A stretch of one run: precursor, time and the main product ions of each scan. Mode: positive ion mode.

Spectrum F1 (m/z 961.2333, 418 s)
strong (>30%): 587.938 587.435 399.287 359.294
medium (5-30%): 775.582 773.579 773.076 772.575 764.071 763.573 737.556 737.055 736.558 588.441 557.914 557.410 400.291 360.298

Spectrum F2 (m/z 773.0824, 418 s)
strong (>30%): 399.287
medium (5-30%): 400.290 359.295
weak (<5%): 755.528 360.298

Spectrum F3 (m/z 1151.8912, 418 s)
strong (>30%): 776.589 775.584 773.579 773.078 772.577 399.287
medium (5-30%): 961.729 961.228 960.725 777.587 774.582 774.080 764.078 763.567 587.939 587.435 400.291 359.295

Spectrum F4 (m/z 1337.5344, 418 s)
strong (>30%): 961.729 961.226 960.723 773.581 773.079 772.576
medium (5-30%): 962.727 962.230 774.588 774.078 763.569
weak (<5%): 963.251 776.578 775.591 764.080 587.940 587.438 359.296

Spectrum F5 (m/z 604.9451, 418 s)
strong (>30%): 359.294
medium (5-30%): 433.263 415.251 360.299 357.278 341.284 245.226 177.165 163.149 149.131 135.117
weak (<5%): 397.243 361.302 358.283 263.201 249.185 195.138 83.086

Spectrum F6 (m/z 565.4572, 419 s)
strong (>30%): 359.296
medium (5-30%): 361.298 360.296 342.290 341.284 323.273 263.200 249.185 245.228 223.170 195.138 169.124 149.132 135.115 121.100
weak (<5%): 237.186 203.178 163.152

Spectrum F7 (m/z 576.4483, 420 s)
strong (>30%): 399.286 359.294
medium (5-30%): 573.418 573.338 400.291 382.284 381.275 371.294 360.299 342.290 341.288 323.270 308.233 263.201 205.194

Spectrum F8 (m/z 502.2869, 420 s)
strong (>30%): 452.276 451.274 433.264 415.253 397.243
medium (5-30%): 500.376 499.369 453.280 434.266 416.257
weak (<5%): 469.280 435.271 398.251

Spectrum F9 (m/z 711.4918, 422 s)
strong (>30%): 353.201
medium (5-30%): 708.365 691.424 641.429 549.721 371.209 354.206 336.193 335.189
weak (<5%): 309.876

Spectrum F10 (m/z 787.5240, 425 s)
strong (>30%): 787.518 449.257
medium (5-30%): 450.261 432.254 431.245 413.236
weak (<5%): 609.381 601.384 600.875 600.378 414.249 397.273

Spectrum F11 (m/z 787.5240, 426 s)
strong (>30%): 787.519 449.259
medium (5-30%): 450.263 432.251 431.247
weak (<5%): 785.482 706.980 611.398 601.380 454.267 451.265 414.238 413.236 397.271 353.264

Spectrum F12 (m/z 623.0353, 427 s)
strong (>30%): 623.031 540.005 477.989
medium (5-30%): 558.018 541.011 475.991 455.989 415.974 413.978 393.969 353.955 351.961 331.955
weak (<5%): 559.014 478.976 457.978 269.934 125.990

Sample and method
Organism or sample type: Homo sapiens
Acquired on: maXis
Study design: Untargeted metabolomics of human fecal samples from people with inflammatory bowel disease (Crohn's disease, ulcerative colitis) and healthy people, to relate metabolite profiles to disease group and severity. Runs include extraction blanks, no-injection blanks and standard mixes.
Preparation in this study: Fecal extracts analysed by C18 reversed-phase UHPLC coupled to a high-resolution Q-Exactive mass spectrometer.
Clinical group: Crohn's disease
Material: feces
Title: IBD Severity Part 2 Human Samples
Tags: Human, IBD, Fecal, Serum
MassIVE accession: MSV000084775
